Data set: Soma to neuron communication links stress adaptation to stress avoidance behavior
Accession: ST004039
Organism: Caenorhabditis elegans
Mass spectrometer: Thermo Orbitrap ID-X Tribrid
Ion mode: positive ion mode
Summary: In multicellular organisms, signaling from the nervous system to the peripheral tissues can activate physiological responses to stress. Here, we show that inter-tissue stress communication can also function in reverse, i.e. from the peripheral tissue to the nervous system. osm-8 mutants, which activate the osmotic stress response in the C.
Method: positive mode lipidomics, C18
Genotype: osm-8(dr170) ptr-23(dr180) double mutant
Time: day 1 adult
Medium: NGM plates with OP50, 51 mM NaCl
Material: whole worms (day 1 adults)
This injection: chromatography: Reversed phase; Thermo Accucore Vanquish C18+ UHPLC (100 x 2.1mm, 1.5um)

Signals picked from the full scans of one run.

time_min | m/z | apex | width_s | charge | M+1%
3.79 | 638.4026 | 5.8e5 | 8 | - | -
3.79 | 722.4599 | 5.5e5 | 6 | - | -
3.79 | 265.2525 | 4.1e5 | 8 | - | -
3.79 | 469.2926 | 3.9e5 | 8 | - | -
3.79 | 877.5427 | 3.8e5 | 38 | - | -
3.79 | 496.4207 | 3.5e5 | 53 | - | -
3.79 | 828.5023 | 3.3e5 | 26 | - | -
3.79 | 365.2661 | 3.3e5 | 6 | - | -
3.79 | 362.9868 | 3.0e5 | 14 | - | -
3.79 | 881.5581 | 3.0e5 | 11 | 2 | 92
3.79 | 464.3367 | 2.7e5 | 6 | - | -
3.79 | 505.3636 | 2.1e5 | 6 | - | -
3.79 | 293.2839 | 1.9e5 | 12 | - | -
3.79 | 806.5173 | 1.8e5 | 14 | - | -
3.79 | 482.4201 | 1.8e5 | 33 | - | -
3.79 | 928.5542 | 1.8e5 | 38 | - | -
3.79 | 652.4182 | 1.6e5 | 8 | - | -
3.81 | 321.2424 | 8.8e5 | 8 | - | -
3.81 | 698.4388 | 7.6e5 | 15 | 1 | 40
3.81 | 492.3683 | 7.3e5 | 8 | 1 | 27
3.81 | 427.2640 | 3.8e5 | 8 | - | -
3.81 | 592.3602 | 3.2e5 | 12 | - | -
3.81 | 890.5396 | 3.0e5 | 40 | - | -
3.81 | 917.5582 | 2.2e5 | 46 | - | -
3.81 | 874.5445 | 2.2e5 | 24 | 1 | 73
3.81 | 750.4705 | 2.1e5 | 24 | - | -
3.81 | 682.4352 | 2.1e5 | 14 | 3 | 107
3.81 | 784.4753 | 2.0e5 | 41 | - | -
3.84 | 1279.7782 | 1.9e6 | 8 | 1 | 76
3.84 | 428.3732 | 1.8e6 | 8 | 1 | 27
3.84 | 338.3417 | 1.0e6 | 9 | 1 | 27
3.84 | 688.4551 | 7.9e5 | 9 | 1 | 54
3.84 | 818.4963 | 5.4e5 | 14 | 1 | 51
3.84 | 939.0777 | 4.7e5 | 14 | - | -
3.84 | 356.3522 | 4.6e5 | 11 | - | -
3.84 | 415.3205 | 4.2e5 | 6 | - | -
3.84 | 896.5632 | 3.1e5 | 40 | 1 | 59
3.84 | 656.3903 | 2.1e5 | 11 | - | -
3.84 | 1023.1501 | 2.0e5 | 12 | 2 | 130
3.84 | 378.3344 | 1.8e5 | 6 | - | -
